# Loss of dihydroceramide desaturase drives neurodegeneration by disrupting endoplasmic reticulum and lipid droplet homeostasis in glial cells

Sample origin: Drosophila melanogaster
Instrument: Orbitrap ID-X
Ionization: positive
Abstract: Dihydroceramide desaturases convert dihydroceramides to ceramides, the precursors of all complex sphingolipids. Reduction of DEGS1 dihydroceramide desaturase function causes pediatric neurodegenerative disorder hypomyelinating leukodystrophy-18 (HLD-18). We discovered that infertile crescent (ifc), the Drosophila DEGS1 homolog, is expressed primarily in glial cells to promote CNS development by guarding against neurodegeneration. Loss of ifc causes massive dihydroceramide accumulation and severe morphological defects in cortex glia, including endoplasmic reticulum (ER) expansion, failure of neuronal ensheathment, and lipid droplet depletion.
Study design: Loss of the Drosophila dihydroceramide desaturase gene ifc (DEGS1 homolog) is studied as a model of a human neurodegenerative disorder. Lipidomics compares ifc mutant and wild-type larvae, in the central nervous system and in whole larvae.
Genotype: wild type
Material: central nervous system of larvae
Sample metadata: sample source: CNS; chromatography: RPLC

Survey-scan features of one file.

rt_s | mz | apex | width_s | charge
933 | 694.598 | 6.2e4 | 4 | -
933 | 880.258 | 6.1e4 | 1 | -
933 | 619.516 | 5.6e4 | 3 | -
933 | 891.277 | 5.3e4 | 5 | -
933 | 1154.459 | 4.9e4 | 5 | -
933 | 927.499 | 4.6e4 | 1 | -
933 | 740.542 | 4.5e4 | 3 | -
934 | 880.281 | 1.6e5 | 4 | -
934 | 806.492 | 1.2e5 | 8 | -
934 | 645.528 | 5.5e4 | 4 | -
935 | 853.249 | 2.7e5 | 5 | 1
935 | 807.585 | 2.2e5 | 7 | -
935 | 528.411 | 1.3e5 | 1 | -
935 | 1000.478 | 1.2e5 | 7 | -
935 | 748.542 | 8.5e4 | 6 | -
935 | 864.595 | 8.2e4 | 1 | -
935 | 877.017 | 8.0e4 | 1 | -
935 | 721.557 | 7.6e4 | 4 | -
935 | 798.528 | 7.0e4 | 10 | -
935 | 880.527 | 6.3e4 | 7 | -
935 | 882.280 | 6.1e4 | 3 | -
935 | 523.601 | 5.8e4 | 12 | -
935 | 600.468 | 5.7e4 | 2 | -
935 | 686.572 | 5.3e4 | 4 | -
935 | 961.476 | 5.1e4 | 3 | -
935 | 800.476 | 4.9e4 | 6 | 1
935 | 616.493 | 1.0e5 | 6 | 1
936 | 868.534 | 5.2e4 | 7 | -
936 | 960.473 | 4.4e4 | 8 | -
936 | 978.496 | 2.0e5 | 9 | -
936 | 849.541 | 1.8e5 | 4 | -
936 | 972.481 | 7.0e4 | 10 | -
936 | 878.524 | 4.9e4 | 11 | -
936 | 888.009 | 4.8e4 | 6 | -
937 | 769.559 | 2.0e5 | 7 | -
937 | 522.597 | 1.9e5 | 10 | -
937 | 777.542 | 1.5e5 | 4 | -
937 | 1156.322 | 1.3e5 | 1 | 1
937 | 859.511 | 1.1e5 | 3 | -
937 | 700.426 | 1.0e5 | 2 | -
937 | 910.508 | 1.0e5 | 7 | -
937 | 1258.304 | 9.8e4 | 2 | 2
937 | 891.017 | 9.2e4 | 3 | -
937 | 570.457 | 9.1e4 | 3 | -
937 | 887.506 | 9.0e4 | 3 | -
937 | 716.436 | 8.4e4 | 2 | -
937 | 556.442 | 8.4e4 | 2 | -
937 | 614.484 | 8.0e4 | 2 | -
937 | 787.065 | 7.8e4 | 2 | 2
937 | 820.031 | 7.5e4 | 7 | 2
937 | 742.574 | 7.5e4 | 4 | -
937 | 253.239 | 7.4e4 | 9 | -
937 | 744.453 | 7.4e4 | 3 | -
937 | 881.502 | 7.1e4 | 5 | 1
937 | 980.593 | 7.1e4 | 5 | -
937 | 298.347 | 7.0e4 | 3 | -
937 | 759.658 | 6.8e4 | 3 | -
937 | 438.379 | 6.5e4 | 5 | -
937 | 399.263 | 6.3e4 | 3 | -
937 | 512.504 | 6.1e4 | 2 | -
937 | 850.546 | 6.1e4 | 6 | -
937 | 540.447 | 5.7e4 | 3 | -
937 | 805.614 | 5.2e4 | 4 | -
937 | 722.506 | 4.8e4 | 4 | -
938 | 778.044 | 3.0e5 | 2 | -
938 | 1148.842 | 2.2e5 | 4 | 2
938 | 842.521 | 2.2e5 | 7 | 1
938 | 1159.331 | 1.8e5 | 3 | 2
938 | 838.509 | 1.8e5 | 4 | -
938 | 934.533 | 1.7e5 | 3 | 1
938 | 770.563 | 1.6e5 | 2 | -
938 | 831.658 | 1.4e5 | 1 | 1
938 | 704.516 | 1.3e5 | 2 | -
938 | 778.545 | 1.2e5 | 2 | -
938 | 806.521 | 1.2e5 | 3 | -
938 | 995.465 | 9.9e4 | 3 | -
938 | 863.646 | 9.4e4 | 4 | -
938 | 279.093 | 8.3e4 | 2 | -
938 | 979.500 | 1.1e5 | 9 | -
938 | 865.570 | 8.6e4 | 7 | -
938 | 907.527 | 7.3e4 | 5 | -
938 | 398.762 | 7.1e4 | 3 | -
938 | 876.515 | 6.1e4 | 4 | -
938 | 916.526 | 5.0e4 | 7 | -
938 | 1247.314 | 4.6e4 | 3 | 2
938 | 869.034 | 4.3e4 | 4 | -
938 | 879.524 | 8.7e4 | 6 | 2
939 | 1148.339 | 1.1e5 | 4 | -
939 | 910.628 | 7.7e4 | 6 | -
939 | 812.038 | 6.1e4 | 4 | -
939 | 860.515 | 5.7e4 | 2 | -
939 | 901.510 | 5.0e4 | 3 | -
939 | 1202.320 | 4.8e4 | 6 | 1
939 | 1185.307 | 4.7e4 | 4 | -
939 | 763.584 | 4.5e4 | 5 | -
939 | 883.599 | 1.0e5 | 7 | -
940 | 517.902 | 7.8e4 | 8 | -
940 | 759.605 | 3.2e5 | 11 | 1
940 | 885.546 | 3.1e5 | 6 | 1
940 | 851.635 | 1.4e5 | 6 | -
